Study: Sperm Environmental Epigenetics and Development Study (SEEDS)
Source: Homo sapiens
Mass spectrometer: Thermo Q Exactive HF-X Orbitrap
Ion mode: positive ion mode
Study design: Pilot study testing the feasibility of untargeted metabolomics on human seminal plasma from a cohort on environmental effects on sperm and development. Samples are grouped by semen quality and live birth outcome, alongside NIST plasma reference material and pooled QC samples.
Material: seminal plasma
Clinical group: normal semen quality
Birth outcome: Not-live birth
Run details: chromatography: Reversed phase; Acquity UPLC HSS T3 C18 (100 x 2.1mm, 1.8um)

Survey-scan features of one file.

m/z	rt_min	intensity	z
109.1013	11.88	5.0e6	-
211.1693	11.88	4.2e6	-
268.1882	11.88	3.3e6	-
193.0385	11.88	2.1e6	-
379.2455	11.88	2.0e6	-
211.1305	11.88	1.7e6	-
303.2318	11.88	1.7e6	-
81.0700	11.88	1.5e6	-
219.0276	11.88	7.7e5	-
116.9840	11.90	1.3e6	-
353.2321	11.93	1.4e6	-
279.0932	11.96	3.1e6	-
450.3214	11.98	1.0e7	1
134.9965	11.98	6.9e6	-
373.1984	11.98	6.1e6	1
329.1722	11.98	5.5e6	-
315.1954	11.98	3.1e6	-
289.1797	11.98	2.7e6	-
423.2054	11.98	1.2e6	-
297.1848	11.98	1.2e6	-
198.1853	12.01	1.9e7	-
317.2110	12.01	1.5e7	1
335.2215	12.01	1.2e7	1
355.1878	12.01	1.2e7	1
299.2004	12.01	9.0e6	1
333.2058	12.01	6.9e6	1
391.1790	12.01	2.8e6	-
281.1899	12.01	1.4e6	-
271.2055	12.01	1.0e6	-
132.9584	12.03	1.1e7	-
247.1304	12.03	1.7e6	-
379.2454	12.03	1.7e6	-
118.9791	12.06	2.0e7	1
196.0030	12.09	2.5e7	-
168.9804	12.09	1.6e7	-
448.3058	12.09	1.1e7	1
183.0805	12.09	9.5e6	-
84.9597	12.09	8.4e6	-
155.0296	12.09	5.1e6	-
194.0076	12.09	1.7e6	-
